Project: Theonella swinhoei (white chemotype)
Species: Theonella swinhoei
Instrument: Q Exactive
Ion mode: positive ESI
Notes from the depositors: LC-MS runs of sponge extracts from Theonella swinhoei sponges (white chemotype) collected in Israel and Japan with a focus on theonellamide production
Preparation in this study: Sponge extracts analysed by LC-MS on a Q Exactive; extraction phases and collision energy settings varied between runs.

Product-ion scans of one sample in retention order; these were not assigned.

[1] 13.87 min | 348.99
55.935   3 | 57.071   3 | 69.034   4 | 71.086   2 | 72.938   2 | 89.060   2 | 90.948   4 | 95.086   2 | 98.985   46 | 113.060   100 | 114.063   7 | 151.977   4 | 171.981   3 | 174.991   4 | 176.988   5 | 201.992   5 | 220.994   2 | 226.894   3 | 235.997   2 | 239.006   2 | 245.982   11 | 249.079   4 | 253.881   3 | 263.992   10 | 288.849   3 | 305.852   7 | 306.859   5

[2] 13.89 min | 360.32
105.034   4 | 109.101   3 | 111.044   3 | 113.060   17 | 121.065   3 | 123.117   4 | 133.086   4 | 179.107   4 | 213.092   5 | 216.009   5 | 216.044   6 | 218.995   10 | 230.060   7 | 232.076   6 | 233.047   8 | 259.063   27 | 259.998   14 | 260.034   10 | 261.042   14 | 278.009   5 | 278.045   7 | 288.849   4 | 300.848   4 | 301.062   4 | 303.052   100 | 306.859   4 | 319.867   4 | 360.323   7

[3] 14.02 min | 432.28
120.089   13 | 129.055   9 | 133.086   100 | 135.081   64 | 149.023   14 | 167.056   8 | 173.060   9 | 177.112   27 | 208.953   37 | 210.950   32 | 285.010   69 | 286.010   20 | 287.007   15 | 288.849   9 | 303.020   11 | 306.859   19 | 311.294   11 | 315.161   10 | 329.178   19 | 344.976   18 | 347.900   11 | 352.820   26 | 355.070   40 | 356.070   16 | 357.068   12 | 361.025   10 | 413.077   34 | 414.080   9

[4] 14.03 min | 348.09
98.985   100 | 113.060   42 | 114.063   3 | 174.992   27 | 176.989   23 | 201.992   3 | 235.997   3 | 245.982   23 | 246.986   3 | 249.078   2 | 251.000   2 | 252.997   7 | 254.994   2 | 263.992   18 | 264.995   2 | 288.849   7 | 291.125   3 | 300.848   2 | 305.852   11 | 306.859   8

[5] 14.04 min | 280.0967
57.071   11 | 72.938   3 | 89.940   2 | 90.948   6 | 116.964   2 | 118.943   48 | 130.979   2 | 131.987   2 | 136.953   36 | 148.990   3 | 149.023   62 | 150.027   6 | 160.989   45 | 161.992   3 | 176.985   3 | 177.005   4 | 179.000   100 | 180.003   7 | 197.011   3 | 226.894   3

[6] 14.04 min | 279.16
90.948   2 | 118.943   13 | 136.953   10 | 149.023   48 | 150.027   5 | 158.994   2 | 160.989   44 | 161.992   2 | 176.985   2 | 177.005   5 | 179.000   100 | 180.002   7 | 197.011   3

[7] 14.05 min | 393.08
113.060   11 | 133.086   2 | 149.023   100 | 150.027   11 | 167.034   9 | 177.090   2 | 197.117   2 | 211.148   2 | 223.064   2 | 225.061   3 | 227.040   3 | 239.127   3 | 245.982   2 | 246.986   2 | 286.010   3 | 287.007   7 | 288.007   7 | 289.005   3 | 301.060   4 | 335.130   4 | 356.070   2 | 357.068   2 | 358.068   12 | 359.066   6

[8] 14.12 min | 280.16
90.948   3 | 118.943   14 | 136.953   12 | 148.991   2 | 149.023   76 | 150.027   8 | 160.989   41 | 161.992   3 | 177.005   4 | 179.000   100 | 180.002   7 | 197.011   3 | 226.893   2

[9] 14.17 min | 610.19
173.060   9 | 177.113   9 | 179.107   12 | 197.117   27 | 211.148   5 | 221.083   6 | 225.043   7 | 227.201   26 | 239.095   41 | 239.128   9 | 240.094   9 | 241.143   32 | 242.147   6 | 268.978   6 | 285.009   53 | 285.112   15 | 286.010   11 | 299.062   42 | 300.062   12 | 303.020   9 | 344.976   9 | 355.070   100 | 356.070   32 | 357.068   13 | 373.080   10 | 415.037   7 | 418.995   17 | 419.996   6

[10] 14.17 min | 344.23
98.985   100 | 133.086   4 | 174.992   49 | 176.989   10 | 240.232   2 | 251.000   9 | 252.997   5

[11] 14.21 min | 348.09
98.985   100 | 113.060   25 | 151.977   2 | 171.982   3 | 174.992   26 | 176.989   25 | 183.981   2 | 201.992   4 | 217.985   3 | 235.997   3 | 245.982   35 | 246.985   3 | 249.079   2 | 251.000   2 | 252.997   7 | 263.992   28 | 264.996   3 | 288.028   3 | 288.849   7 | 291.125   2 | 300.849   2 | 305.852   11 | 306.859   8

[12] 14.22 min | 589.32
167.071   8 | 167.107   4 | 169.123   5 | 173.060   12 | 175.076   9 | 176.094   7 | 177.091   16 | 177.112   16 | 179.107   30 | 189.091   4 | 193.122   5 | 195.082   7 | 195.102   26 | 196.105   4 | 197.117   54 | 217.086   5 | 217.123   6 | 219.101   4 | 219.137   3 | 225.112   4 | 235.133   4 | 239.128   100 | 240.131   16 | 241.143   86 | 279.159   4 | 285.113   5 | 289.143   5 | 367.215   4

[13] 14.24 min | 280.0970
57.071   11 | 72.938   3 | 89.940   2 | 90.948   6 | 116.964   2 | 118.943   45 | 130.979   2 | 131.987   2 | 136.953   36 | 148.990   3 | 149.023   61 | 150.027   7 | 160.989   45 | 161.992   3 | 176.985   2 | 177.005   4 | 179.000   100 | 180.003   7 | 197.011   3

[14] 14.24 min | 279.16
90.948   2 | 118.943   13 | 136.953   10 | 149.023   63 | 150.027   6 | 158.994   2 | 160.989   41 | 161.992   2 | 176.985   2 | 177.005   5 | 179.000   100 | 180.002   6 | 197.011   4

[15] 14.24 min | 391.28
113.060   16 | 149.023   100 | 150.027   10 | 167.034   11 | 167.055   9 | 218.995   8 | 223.063   20 | 224.064   7 | 225.042   19 | 245.982   24 | 246.988   5 | 260.034   8 | 261.042   7 | 263.992   14 | 269.978   5 | 278.044   6 | 285.009   27 | 286.010   43 | 287.007   41 | 288.005   7 | 299.061   18 | 300.062   10 | 301.059   7 | 355.070   8 | 356.070   49 | 357.068   50 | 358.068   15 | 359.067   6

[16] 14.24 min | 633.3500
175.076   4 | 176.093   3 | 177.091   13 | 177.112   8 | 179.107   20 | 193.122   6 | 195.083   4 | 195.102   20 | 196.105   3 | 197.117   30 | 217.087   3 | 217.122   3 | 219.138   2 | 239.128   100 | 240.131   17 | 241.143   65 | 267.101   2 | 279.159   2 | 281.176   2 | 285.111   3 | 289.143   3 | 307.154   2 | 367.210   2

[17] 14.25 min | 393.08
113.060   17 | 133.086   3 | 149.023   100 | 150.027   12 | 151.112   4 | 167.034   9 | 179.107   5 | 197.117   5 | 225.061   2 | 227.040   3 | 241.143   2 | 245.982   3 | 246.985   3 | 263.042   2 | 286.009   4 | 287.008   6 | 288.007   7 | 289.005   3 | 291.125   2 | 301.059   4 | 335.130   4 | 356.070   2 | 357.068   2 | 358.068   12 | 359.066   6

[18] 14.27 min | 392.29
113.060   16 | 149.023   100 | 150.027   10 | 151.112   5 | 167.034   10 | 179.107   6 | 197.117   6 | 216.045   4 | 218.995   6 | 223.064   5 | 224.064   4 | 225.042   5 | 245.982   18 | 246.988   4 | 260.034   6 | 261.041   7 | 263.992   14 | 278.045   4 | 285.009   7 | 286.009   7 | 287.007   31 | 288.005   8 | 289.037   5 | 300.062   6 | 301.059   8 | 357.068   34 | 358.068   13 | 359.066   6

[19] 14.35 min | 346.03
98.985   100 | 113.060   11 | 133.086   4 | 174.992   40 | 176.989   16 | 245.982   15 | 251.000   6 | 252.997   6 | 263.992   11 | 288.849   6 | 300.848   2 | 305.852   11 | 306.859   7

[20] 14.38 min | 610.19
173.060   14 | 177.113   13 | 179.107   32 | 197.117   83 | 198.121   14 | 219.138   7 | 225.043   8 | 227.200   43 | 239.095   39 | 239.127   19 | 240.096   9 | 240.131   9 | 241.143   100 | 242.147   17 | 268.978   7 | 285.009   57 | 285.112   6 | 286.009   11 | 299.061   43 | 300.062   11 | 303.021   7 | 344.975   9 | 355.069   94 | 356.070   32 | 357.068   12 | 373.081   7 | 418.995   15 | 419.995   6

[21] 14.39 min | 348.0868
55.935   3 | 57.071   3 | 69.034   5 | 73.029   4 | 81.071   3 | 89.060   4 | 90.948   3 | 95.086   3 | 98.985   100 | 113.060   66 | 114.063   4 | 116.995   3 | 124.040   4 | 151.112   4 | 151.977   4 | 171.982   3 | 174.992   8 | 176.989   7 | 179.107   5 | 197.117   9 | 201.992   5 | 245.982   10 | 263.992   9 | 278.865   3 | 288.849   4 | 300.849   4 | 305.852   8 | 306.859   6

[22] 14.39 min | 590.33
167.070   2 | 167.107   4 | 169.123   2 | 173.060   4 | 175.076   2 | 177.090   14 | 177.115   3 | 178.094   3 | 179.107   13 | 193.122   6 | 195.101   26 | 196.105   4 | 197.117   21 | 198.121   3 | 219.138   3 | 239.128   100 | 240.131   16 | 241.143   38 | 242.147   4 | 281.174   2

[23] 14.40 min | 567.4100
167.070   6 | 169.101   5 | 171.102   4 | 173.060   9 | 175.076   4 | 176.094   4 | 177.101   4 | 177.113   11 | 179.106   8 | 191.143   4 | 197.096   6 | 197.117   10 | 198.121   4 | 209.153   5 | 215.107   5 | 219.138   10 | 225.091   4 | 227.200   100 | 228.204   17 | 237.148   3 | 239.127   4 | 241.144   9 | 242.147   4 | 243.101   4 | 281.175   7 | 285.112   5 | 287.127   6 | 534.269   4

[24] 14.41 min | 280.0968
57.071   3 | 72.938   3 | 74.953   2 | 89.940   2 | 90.948   5 | 116.947   2 | 116.964   2 | 118.943   59 | 130.979   2 | 131.987   2 | 136.953   33 | 149.023   21 | 150.027   2 | 158.994   2 | 160.989   53 | 161.992   4 | 177.005   4 | 179.000   100 | 180.003   8 | 197.011   3

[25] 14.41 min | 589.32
167.070   3 | 167.107   4 | 173.060   3 | 175.075   2 | 177.090   15 | 177.115   4 | 178.094   2 | 179.107   11 | 191.143   2 | 193.122   5 | 195.101   25 | 196.105   3 | 197.117   19 | 209.154   2 | 219.138   3 | 239.127   100 | 240.131   15 | 241.143   36 | 281.175   3 | 309.170   2

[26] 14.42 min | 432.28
120.089   15 | 129.055   10 | 133.086   100 | 134.089   6 | 135.080   69 | 136.084   8 | 147.065   7 | 149.023   7 | 173.060   6 | 177.112   29 | 208.953   11 | 210.950   10 | 285.009   35 | 286.010   9 | 287.006   7 | 288.848   10 | 291.125   7 | 306.859   19 | 311.294   18 | 315.161   12 | 329.177   11 | 333.171   10 | 347.899   17 | 352.822   8 | 355.070   24 | 356.070   9 | 357.067   7 | 413.076   11

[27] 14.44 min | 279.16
90.948   2 | 116.964   2 | 118.943   17 | 136.953   9 | 149.023   16 | 158.994   3 | 160.989   51 | 161.992   3 | 177.005   5 | 179.000   100 | 180.002   6 | 197.011   3

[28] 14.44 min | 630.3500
175.076   8 | 177.112   31 | 179.107   9 | 197.096   49 | 197.117   11 | 198.100   9 | 215.107   29 | 217.086   8 | 225.091   53 | 225.112   7 | 226.094   8 | 227.200   100 | 228.204   21 | 239.127   16 | 241.122   18 | 241.144   11 | 243.101   8 | 243.139   12 | 259.133   31 | 269.117   25 | 285.112   10 | 287.128   81 | 288.131   15 | 303.159   25 | 331.153   13 | 347.185   10 | 419.207   7 | 628.280   9

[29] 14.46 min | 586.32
167.070   3 | 169.101   7 | 171.117   3 | 173.060   7 | 177.112   8 | 179.106   3 | 187.112   3 | 197.096   16 | 197.116   3 | 215.107   11 | 216.124   5 | 225.091   17 | 226.095   3 | 227.200   100 | 228.204   20 | 241.122   5 | 241.144   2 | 243.102   3 | 243.139   4 | 259.133   9 | 269.117   6 | 285.113   3 | 287.128   25 | 288.129   4 | 303.159   7 | 327.200   3 | 331.155   4 | 584.258   3

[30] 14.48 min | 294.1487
55.935   23 | 57.071   9 | 71.930   9 | 72.938   25 | 89.940   7 | 90.948   49 | 105.034   7 | 107.951   7 | 108.959   13 | 116.964   11 | 125.961   8 | 130.979   76 | 131.988   9 | 132.958   45 | 132.995   29 | 134.974   8 | 136.953   8 | 146.002   20 | 148.990   94 | 149.961   8 | 150.969   71 | 151.005   25 | 161.096   9 | 175.005   82 | 193.016   100 | 194.018   8 | 226.893   9 | 253.880   21

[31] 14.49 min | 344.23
98.985   100 | 133.086   10 | 174.992   49 | 176.989   10 | 177.112   2 | 251.000   9 | 252.997   5

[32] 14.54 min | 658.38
185.096   9 | 195.081   6 | 197.096   11 | 197.117   13 | 213.091   6 | 215.107   7 | 219.101   6 | 225.091   6 | 225.112   9 | 227.200   29 | 228.204   7 | 239.127   16 | 241.141   14 | 243.101   6 | 269.153   86 | 270.157   17 | 283.176   6 | 285.111   8 | 287.128   9 | 287.164   23 | 297.148   20 | 298.152   6 | 315.159   100 | 316.162   21 | 359.185   71 | 360.188   18 | 367.212   7 | 379.175   10

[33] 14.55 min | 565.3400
167.070   3 | 169.026   2 | 169.101   2 | 169.122   5 | 173.060   5 | 177.113   6 | 179.107   30 | 180.110   5 | 195.102   3 | 197.117   100 | 198.121   14 | 227.200   39 | 239.127   6 | 240.131   4 | 241.143   93 | 242.147   18 | 285.112   3 | 534.267   7 | 535.274   2

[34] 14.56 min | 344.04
98.985   100 | 114.092   3 | 133.086   12 | 174.992   49 | 176.989   10 | 177.112   3 | 240.232   3 | 251.000   9 | 252.997   5

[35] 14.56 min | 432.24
120.089   15 | 129.055   8 | 133.086   100 | 134.089   6 | 135.081   66 | 136.084   6 | 147.065   7 | 149.024   6 | 173.060   5 | 177.112   26 | 197.117   6 | 208.953   9 | 210.950   7 | 285.010   25 | 286.010   7 | 287.007   5 | 288.849   9 | 306.859   16 | 311.294   17 | 312.298   5 | 315.161   13 | 329.178   9 | 333.173   9 | 347.899   16 | 355.070   14 | 356.070   6 | 413.077   11 | 415.257   6

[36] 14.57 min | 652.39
180.111   3 | 195.081   2 | 195.102   7 | 197.117   86 | 198.121   10 | 219.102   2 | 225.112   3 | 239.127   23 | 240.131   5 | 241.088   2 | 241.143   100 | 242.147   14 | 285.112   3 | 285.170   2 | 367.213   3 | 381.119   2

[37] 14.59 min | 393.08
113.060   10 | 149.023   100 | 150.027   11 | 167.034   8 | 191.881   3 | 209.117   4 | 209.892   6 | 225.886   4 | 227.200   6 | 245.982   6 | 246.986   6 | 249.112   9 | 261.040   4 | 263.042   7 | 263.993   4 | 264.995   4 | 276.081   3 | 287.007   7 | 288.007   8 | 289.005   4 | 291.126   9 | 301.059   4 | 308.808   3 | 310.951   3 | 315.160   4 | 335.130   10 | 358.068   14 | 359.066   7

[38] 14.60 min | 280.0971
55.935   4 | 57.071   9 | 72.938   7 | 89.940   7 | 90.948   11 | 102.948   5 | 107.951   5 | 113.976   5 | 115.956   4 | 116.964   5 | 118.943   56 | 130.979   4 | 131.987   5 | 133.966   5 | 136.953   34 | 146.974   6 | 147.982   5 | 148.990   11 | 149.023   54 | 150.027   5 | 160.989   55 | 161.998   22 | 163.977   9 | 165.992   9 | 179.000   100 | 180.002   8 | 205.016   11 | 206.023   5

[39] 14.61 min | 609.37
169.122   6 | 173.060   8 | 175.075   4 | 177.112   9 | 179.107   30 | 180.110   5 | 195.102   3 | 197.117   94 | 198.120   13 | 221.084   3 | 225.043   5 | 227.200   15 | 239.095   21 | 239.127   8 | 240.094   4 | 240.131   4 | 241.143   100 | 242.147   16 | 268.978   3 | 285.009   27 | 285.113   4 | 286.010   3 | 299.061   21 | 300.062   4 | 344.976   4 | 355.069   48 | 356.071   13 | 418.995   8

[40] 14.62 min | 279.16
89.940   4 | 90.948   4 | 107.951   3 | 116.964   3 | 118.943   18 | 131.987   3 | 136.953   9 | 146.974   3 | 147.982   3 | 148.990   4 | 149.023   33 | 150.027   4 | 151.977   3 | 158.994   3 | 159.982   3 | 160.989   52 | 161.997   19 | 163.977   8 | 164.985   3 | 165.992   5 | 177.005   5 | 179.000   100 | 180.003   6 | 191.000   4 | 197.011   3 | 204.008   6 | 205.016   16 | 206.023   6

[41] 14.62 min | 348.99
98.985   100 | 113.060   60 | 174.992   17 | 176.989   33 | 179.001   5 | 201.992   6 | 217.985   5 | 220.995   6 | 231.068   5 | 235.997   5 | 245.982   50 | 246.986   8 | 249.078   18 | 250.893   5 | 252.997   6 | 263.042   14 | 263.992   36 | 264.996   5 | 268.904   5 | 272.982   7 | 281.053   6 | 288.849   10 | 291.125   14 | 305.852   15 | 306.860   11 | 307.852   6 | 308.899   7 | 348.989   5

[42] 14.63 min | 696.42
105.034   14 | 113.060   100 | 114.063   6 | 123.117   3 | 125.000   3 | 133.086   22 | 149.096   2 | 151.112   9 | 167.070   3 | 169.122   3 | 173.060   7 | 175.075   4 | 177.091   2 | 177.112   4 | 179.107   13 | 195.101   3 | 197.117   23 | 198.121   3 | 239.127   9 | 241.143   25 | 242.146   3

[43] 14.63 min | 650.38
179.107   30 | 195.081   3 | 195.102   14 | 195.120   2 | 197.117   87 | 213.091   2 | 217.086   4 | 219.101   5 | 225.110   3 | 239.107   2 | 239.127   43 | 240.132   7 | 241.091   3 | 241.143   100 | 253.107   2 | 285.111   5 | 285.168   4 | 293.068   2 | 367.216   3 | 379.175   4 | 381.118   3 | 393.208   3 | 413.195   4 | 425.146   3 | 437.237   3 | 481.265   3 | 525.283   2 | 635.379   2

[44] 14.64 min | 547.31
151.112   26 | 152.115   3 | 153.091   3 | 165.073   2 | 167.070   8 | 169.101   3 | 169.122   8 | 173.060   12 | 175.076   5 | 177.091   2 | 177.114   7 | 179.107   44 | 180.110   6 | 195.081   2 | 195.101   4 | 197.117   81 | 198.121   10 | 211.148   2 | 225.112   3 | 239.127   11 | 240.131   2 | 241.143   100 | 242.147   16 | 243.101   3 | 285.110   4 | 426.799   3 | 481.262   2 | 545.232   5

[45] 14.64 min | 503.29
149.096   8 | 151.112   33 | 153.091   6 | 167.070   13 | 169.026   6 | 169.101   9 | 169.122   9 | 173.060   21 | 175.075   9 | 177.089   13 | 177.114   12 | 179.106   52 | 180.110   7 | 181.086   7 | 195.102   16 | 197.117   86 | 198.121   11 | 211.148   9 | 219.137   7 | 239.127   43 | 240.131   9 | 241.143   100 | 242.146   14 | 285.110   6 | 299.060   6 | 418.995   10 | 426.799   7 | 501.208   16

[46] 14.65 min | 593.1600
167.070   34 | 169.101   14 | 173.060   53 | 175.076   26 | 177.113   37 | 179.107   46 | 197.117   63 | 225.111   16 | 239.095   39 | 239.127   24 | 241.143   84 | 242.147   14 | 253.106   14 | 259.111   14 | 285.009   100 | 285.111   15 | 286.009   25 | 299.061   48 | 300.063   13 | 321.149   37 | 355.069   74 | 356.070   29 | 357.068   14 | 379.174   22 | 418.995   16 | 425.144   12 | 577.130   12 | 591.277   26

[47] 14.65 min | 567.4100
165.073   4 | 167.070   6 | 169.101   4 | 173.060   11 | 175.076   4 | 177.114   8 | 179.107   11 | 180.110   7 | 195.081   3 | 197.097   7 | 197.117   34 | 198.120   20 | 215.107   3 | 225.092   4 | 227.200   100 | 228.204   15 | 239.127   4 | 241.143   25 | 242.147   21 | 243.101   3 | 269.116   3 | 285.111   6 | 287.127   5 | 380.167   7 | 437.234   3 | 489.339   3 | 534.267   26 | 535.269   8

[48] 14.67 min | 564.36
167.070   4 | 169.122   8 | 173.060   4 | 175.075   4 | 177.091   3 | 177.113   7 | 179.107   28 | 180.111   4 | 195.102   6 | 197.117   100 | 198.121   12 | 239.128   15 | 240.132   3 | 241.143   80 | 242.147   13 | 285.111   3 | 380.166   6 | 534.268   18 | 535.313   3

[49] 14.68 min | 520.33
149.045   14 | 151.112   16 | 167.055   19 | 167.070   5 | 169.122   6 | 173.060   5 | 175.075   7 | 177.112   10 | 179.107   30 | 195.102   9 | 197.117   100 | 198.121   12 | 225.043   5 | 239.095   7 | 239.127   18 | 241.143   86 | 242.146   13 | 281.050   6 | 285.112   4 | 299.061   80 | 300.062   26 | 301.059   15 | 344.976   20 | 345.977   6 | 346.975   4 | 357.207   6 | 359.028   8 | 426.797   6

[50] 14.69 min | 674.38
195.081   8 | 195.102   7 | 197.096   23 | 197.117   22 | 215.107   17 | 217.086   12 | 225.091   19 | 225.112   8 | 227.200   100 | 228.204   22 | 239.128   23 | 241.122   9 | 241.144   24 | 243.101   12 | 269.117   10 | 285.111   13 | 287.127   31 | 288.131   7 | 303.159   6 | 367.213   10 | 379.176   7 | 393.209   10 | 437.236   9 | 481.265   10 | 505.261   7 | 525.291   8 | 569.315   6 | 672.305   6

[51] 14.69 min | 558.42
165.073   18 | 167.071   69 | 169.101   23 | 171.138   76 | 173.060   100 | 175.076   55 | 175.133   29 | 177.113   59 | 179.107   32 | 195.080   22 | 197.096   25 | 197.117   38 | 217.086   44 | 225.112   19 | 239.127   31 | 241.086   20 | 241.143   22 | 243.101   22 | 253.107   18 | 285.110   31 | 379.175   26 | 393.210   30 | 437.236   32 | 461.236   22 | 481.262   35 | 505.262   25 | 525.289   28 | 549.289   21
